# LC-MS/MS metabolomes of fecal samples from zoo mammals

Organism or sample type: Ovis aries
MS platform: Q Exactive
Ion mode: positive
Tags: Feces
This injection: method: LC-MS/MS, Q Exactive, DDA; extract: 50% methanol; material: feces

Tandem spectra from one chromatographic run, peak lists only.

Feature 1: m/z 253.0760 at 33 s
LOW [<10%]: 133.0344 179.0401 188.9550 198.9402 206.9663 216.9853 217.9515 234.9946 235.9618 | MID [10-50%]: 84.9597 207.0711 | HIGH [>50%]: 161.0294 216.9504 234.9609

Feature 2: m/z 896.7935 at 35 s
LOW [<10%]: 106.9507 112.8958 196.8650 232.8959 234.8934 242.9253 322.8114 324.8072 352.8978 380.7692 382.7668 390.7974 392.7958 | MID [10-50%]: 82.9448 96.9218 98.9188 158.9642 206.8938 208.8915 218.9196 226.9514 254.8236 256.8202 264.8521 266.8498 | HIGH [>50%]: 80.9478 90.9766 216.9224

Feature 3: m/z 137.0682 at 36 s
LOW [<10%]: 57.0808 88.9976 117.9903 121.0194 122.0791 | MID [10-50%]: 62.9820 | HIGH [>50%]: 104.9922 137.0686

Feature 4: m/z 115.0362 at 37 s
LOW [<10%]: 66.9912 | HIGH [>50%]: 58.0654 87.0916 115.0366

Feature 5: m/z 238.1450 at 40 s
LOW [<10%]: 72.9372 89.9399 90.9476 102.9480 107.9502 108.9589 125.9613 131.9506 133.9660 165.9921 178.9953 179.9714 189.9921 192.0867 192.1226 206.9948 208.0029 | MID [10-50%]: 145.9659 149.9610 151.9766 163.9766 164.9845 | HIGH [>50%]: 177.9922

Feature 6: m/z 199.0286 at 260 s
LOW [<10%]: 74.0965 78.9970 97.0075 100.0756 128.9508 130.0081 133.9746 139.1119 146.9616 148.0182 | MID [10-50%]: 106.9919 115.9640 176.0133 | HIGH [>50%]: 125.0025 158.0028

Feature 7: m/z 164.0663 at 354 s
LOW [<10%]: 105.0334 121.9578 123.9548 131.0014 132.0494 141.0508 149.0121 | MID [10-50%]: 82.0137 115.0866 118.0348 123.0402 | HIGH [>50%]: 100.0243

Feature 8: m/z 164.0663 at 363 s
LOW [<10%]: 105.0334 121.9579 123.9547 131.0016 132.0496 141.0508 149.0121 | MID [10-50%]: 82.0137 115.0867 118.0349 123.0401 | HIGH [>50%]: 100.0243

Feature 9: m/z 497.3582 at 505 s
LOW [<10%]: 89.0597 232.9988 | MID [10-50%]: 456.3156 497.3631 | HIGH [>50%]: 455.3126

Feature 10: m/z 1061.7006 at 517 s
LOW [<10%]: 491.3117 | MID [10-50%]: 123.0415 447.3226 493.3297 | HIGH [>50%]: 591.3649

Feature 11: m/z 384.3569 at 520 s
LOW [<10%]: 57.0701 199.9415 | HIGH [>50%]: 115.0865 270.2784

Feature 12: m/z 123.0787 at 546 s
LOW [<10%]: 81.0448 | MID [10-50%]: 123.0796 | HIGH [>50%]: 82.0526

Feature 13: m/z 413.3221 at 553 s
LOW [<10%]: 65.0294 90.9762 | MID [10-50%]: 371.1630 372.1654 | HIGH [>50%]: 413.3235

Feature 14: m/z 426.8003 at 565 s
LOW [<10%]: 87.0503 385.1787 | HIGH [>50%]: 90.9767

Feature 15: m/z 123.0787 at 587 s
LOW [<10%]: 81.0448 95.0605 123.0797 | HIGH [>50%]: 82.0525

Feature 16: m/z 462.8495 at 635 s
LOW [<10%]: 122.9249 | HIGH [>50%]: 90.9767 158.9642

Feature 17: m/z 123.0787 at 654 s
LOW [<10%]: 81.0447 123.0802 | HIGH [>50%]: 82.0525

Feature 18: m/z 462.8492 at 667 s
LOW [<10%]: 60.5482 61.1856 63.8103 72.5462 75.1933 80.7885 82.8300 88.4171 106.2806 347.5369 | MID [10-50%]: 122.9245 | HIGH [>50%]: 90.9766 158.9640

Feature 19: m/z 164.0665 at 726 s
LOW [<10%]: 56.9650 121.9577 123.9548 131.0015 132.0492 140.9724 141.0511 | MID [10-50%]: 82.0137 115.0866 118.0349 123.0402 149.0121 | HIGH [>50%]: 100.0242

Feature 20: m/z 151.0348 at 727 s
LOW [<10%]: 67.9349 68.9428 82.0136 98.0135 105.0259 109.9586 110.0198 112.9665 113.9636 118.0347 119.0365 120.0253 126.9719 140.9509 | MID [10-50%]: 78.9987 87.0039 96.0204 97.0094 100.0241 108.0561 113.0707 115.9639 128.0191 133.9744 138.9798 | HIGH [>50%]: 88.0041 111.0200 119.0633

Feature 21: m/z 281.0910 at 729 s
LOW [<10%]: 102.9700 189.0543 | MID [10-50%]: 84.9596 199.0386 235.0597 240.0650 | HIGH [>50%]: 217.0492

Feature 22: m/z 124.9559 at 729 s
LOW [<10%]: 83.0604 99.0248 102.0218 | MID [10-50%]: 60.9579 72.0091 | HIGH [>50%]: 81.0143 90.0196

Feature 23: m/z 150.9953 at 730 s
LOW [<10%]: 88.0042 96.0097 98.0135 99.0131 107.9595 110.0582 118.0348 119.0366 131.9742 144.9826 146.9742 | MID [10-50%]: 67.9349 68.9427 87.0040 96.0205 100.0243 105.0258 105.9629 108.0561 109.9587 110.0200 111.0202 113.9636 126.9719 128.0191 140.9511 | HIGH [>50%]: 113.0709 119.0634

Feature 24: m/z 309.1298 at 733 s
LOW [<10%]: 84.9600 90.9768 115.0864 155.9747 183.0113 192.9110 203.8963 222.9052 225.9109 226.9781 228.0189 239.9174 244.0343 244.9234 245.0102 246.0308 263.9400 | MID [10-50%]: 113.0708 137.0683 202.8953 221.9070 238.9163 243.9222 | HIGH [>50%]: 220.9057 309.1303

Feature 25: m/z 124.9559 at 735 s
LOW [<10%]: 72.0090 79.0543 80.0496 81.0697 83.0490 83.9297 84.0445 84.0555 96.0443 97.0760 99.0248 101.0254 119.9510 120.0329 | MID [10-50%]: 60.9579 83.0604 102.0217 | HIGH [>50%]: 81.0143 90.0195

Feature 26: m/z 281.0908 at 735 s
LOW [<10%]: 102.9702 189.0544 | MID [10-50%]: 84.9596 199.0388 235.0598 240.0652 | HIGH [>50%]: 217.0493

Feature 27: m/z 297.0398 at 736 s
LOW [<10%]: 99.0553 170.0247 173.0775 183.0610 186.0078 202.0043 205.0273 212.0480 219.0822 224.0874 229.0275 230.0350 231.8997 232.9276 233.8999 251.0349 256.0378 | MID [10-50%]: 171.0214 187.0164 189.0319 214.9741 228.0195 232.9845 233.0214 274.0246 | HIGH [>50%]: 113.0709 201.0718 215.0110

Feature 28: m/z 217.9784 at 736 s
LOW [<10%]: 81.0004 94.8997 113.0708 125.9536 128.9510 133.9296 151.9408 167.0224 171.9474 172.0279 175.9805 176.9717 177.0611 194.9822 | MID [10-50%]: 131.0015 134.9537 149.0121 152.9643 176.9528 177.0068 195.0186 195.0719 | HIGH [>50%]: 135.9262 153.9368

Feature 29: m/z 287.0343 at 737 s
LOW [<10%]: 113.0710 203.9852 221.9958 | MID [10-50%]: 204.9824 246.0089 | HIGH [>50%]: 222.9929

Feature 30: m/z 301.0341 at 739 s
LOW [<10%]: 115.9792 170.9851 173.0007 187.0167 191.0116 202.0027 207.8755 208.0141 208.8758 225.8862 226.8868 230.8909 230.9435 235.8940 236.8717 240.2323 253.8810 260.9545 | MID [10-50%]: 114.0788 188.0240 235.8713 260.0086 | HIGH [>50%]: 113.0709

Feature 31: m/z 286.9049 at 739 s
LOW [<10%]: 62.0188 113.0592 118.9673 131.0018 155.9738 203.9867 209.8923 217.0485 225.8857 234.8979 235.8726 240.8745 240.9380 245.0797 263.8904 | MID [10-50%]: 149.0124 204.9827 221.9961 235.8964 246.0087 | HIGH [>50%]: 222.9931

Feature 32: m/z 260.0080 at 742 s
LOW [<10%]: 149.0122 155.0125 155.9744 170.9850 173.0007 173.0234 177.0072 187.0163 191.0121 225.8861 | MID [10-50%]: 114.0786 188.0240 | HIGH [>50%]: 113.0708

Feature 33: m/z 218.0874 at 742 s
LOW [<10%]: 56.9652 81.0005 88.9683 113.0709 125.9534 166.0296 169.9775 171.9476 172.0272 175.9803 176.0130 218.0891 | MID [10-50%]: 128.9506 131.0015 134.9539 135.9264 146.9613 152.9644 167.0228 176.9534 177.0067 177.0614 194.9825 195.0185 | HIGH [>50%]: 149.0121 153.9368 176.9717 195.0718

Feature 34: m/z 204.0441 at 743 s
LOW [<10%]: 97.0078 111.9685 112.9664 113.0711 113.9637 125.0027 129.9788 131.9741 133.0071 139.9820 144.0818 151.0181 162.0309 162.9844 186.0335 193.1160 204.0446 | MID [10-50%]: 139.9683 145.0075 181.0286 192.1161 | HIGH [>50%]: 121.9577 163.0179

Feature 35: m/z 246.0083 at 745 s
LOW [<10%]: 113.0712 113.9634 116.9516 132.9821 162.9738 166.9878 180.9836 187.0115 204.9660 205.0220 223.0307 228.2329 | MID [10-50%]: 128.9504 146.9613 180.9553 193.0032 194.9821 195.0720 203.9039 204.0187 204.9826 205.0561 217.9980 222.0296 | HIGH [>50%]: 176.9718 186.0086 222.9935 223.0665

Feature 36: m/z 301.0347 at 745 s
LOW [<10%]: 115.9790 170.9851 190.0026 191.0119 202.0037 205.0270 208.0140 211.0400 214.0033 215.0114 220.0138 225.8862 235.8709 236.8760 253.8815 254.8866 | MID [10-50%]: 114.0788 187.0165 188.0241 260.0089 | HIGH [>50%]: 113.0709

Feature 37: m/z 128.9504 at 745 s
LOW [<10%]: 58.0654 77.0011 84.0150 93.0204 95.0166 101.0709 108.0227 112.0994 | MID [10-50%]: 88.0756 94.0121 95.0116 97.0156 111.9683 122.0192 | HIGH [>50%]: 85.0068 86.0063

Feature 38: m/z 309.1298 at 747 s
LOW [<10%]: 76.0623 76.9930 79.9034 113.0709 115.0863 137.0681 141.9957 165.9291 203.8964 220.8852 238.8126 239.9170 243.2828 | MID [10-50%]: 202.8955 221.9069 238.9175 243.9223 | HIGH [>50%]: 220.9059 309.1310

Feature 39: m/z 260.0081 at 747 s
LOW [<10%]: 115.9796 149.0125 170.9848 173.0006 173.0235 177.0077 187.0164 191.0114 202.0038 208.0143 | MID [10-50%]: 114.0788 188.0241 | HIGH [>50%]: 113.0709

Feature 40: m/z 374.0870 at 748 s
LOW [<10%]: 115.0867 115.9793 170.9852 190.0031 200.0250 204.0189 214.0029 215.0108 220.0139 222.0295 228.0431 248.0450 279.8644 301.0931 306.8834 | MID [10-50%]: 114.0787 188.0241 202.0034 205.0270 208.0134 253.8808 279.8950 284.0931 | HIGH [>50%]: 113.0709 187.0164 260.0088

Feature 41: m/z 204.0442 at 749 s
LOW [<10%]: 111.9683 113.9636 133.0074 139.9681 139.9819 151.0181 162.0298 186.0342 192.1162 204.0439 | MID [10-50%]: 121.9577 145.0075 181.0286 | HIGH [>50%]: 163.0180

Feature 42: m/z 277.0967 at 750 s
LOW [<10%]: 113.9640 149.0125 163.0176 175.0653 181.0277 183.9127 193.9808 193.9974 194.9794 197.8919 216.0920 220.9055 253.8808 269.1746 | MID [10-50%]: 115.0865 213.9223 219.0923 231.9329 235.1693 236.9387 | HIGH [>50%]: 193.0762

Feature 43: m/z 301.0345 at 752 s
LOW [<10%]: 115.0864 115.9795 170.9850 190.0035 191.0122 197.8903 200.0242 202.0031 205.0271 208.0142 211.0399 214.0032 215.0105 215.9017 220.0139 225.8863 228.0426 235.8705 236.8776 253.8803 254.8878 | MID [10-50%]: 114.0788 187.0164 188.0241 260.0085 | HIGH [>50%]: 113.0709

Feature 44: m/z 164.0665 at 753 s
LOW [<10%]: 105.0334 121.9578 123.9547 131.0017 140.9723 141.0508 149.0121 | MID [10-50%]: 82.0137 115.0866 118.0349 123.0402 | HIGH [>50%]: 100.0243

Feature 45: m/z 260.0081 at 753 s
LOW [<10%]: 149.0123 170.9850 173.0004 173.0236 177.0068 187.0166 191.0112 202.0039 | MID [10-50%]: 114.0790 188.0244 | HIGH [>50%]: 113.0709

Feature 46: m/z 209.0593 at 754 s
LOW [<10%]: 120.9808 123.0232 125.9536 126.9565 133.0077 135.9699 140.9512 144.9671 144.9818 144.9995 161.0388 162.0073 167.0123 167.9969 184.9691 191.0490 | MID [10-50%]: 102.9702 117.9595 125.9862 126.9719 135.0232 143.9968 153.0338 173.0389 209.0599 | HIGH [>50%]: 84.9597

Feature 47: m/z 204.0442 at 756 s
LOW [<10%]: 111.9684 113.9637 131.9743 133.0078 139.9681 139.9820 151.0181 151.0524 160.0571 186.0340 192.1164 204.0442 | MID [10-50%]: 121.9578 145.0075 181.0286 | HIGH [>50%]: 163.0180

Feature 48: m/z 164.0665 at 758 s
LOW [<10%]: 105.0334 121.9577 123.9548 131.0014 132.0493 140.9726 141.0507 149.0120 | MID [10-50%]: 82.0137 115.0866 118.0348 123.0401 | HIGH [>50%]: 100.0242

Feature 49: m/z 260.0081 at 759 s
LOW [<10%]: 115.9792 149.0122 170.9846 172.9997 177.0065 187.0170 191.0117 208.0141 220.0141 | MID [10-50%]: 114.0789 188.0244 | HIGH [>50%]: 113.0709

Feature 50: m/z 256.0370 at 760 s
LOW [<10%]: 85.0761 173.0006 212.0483 256.0383 | MID [10-50%]: 205.0268 233.0217 | HIGH [>50%]: 113.0709 171.0214 187.0163 189.0320 215.0111

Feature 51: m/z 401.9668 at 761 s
LOW [<10%]: 205.0275 256.0375 264.8731 282.8830 304.9520 308.8073 | MID [10-50%]: 113.0710 171.0215 187.0161 189.0320 | HIGH [>50%]: 215.0111 233.0218
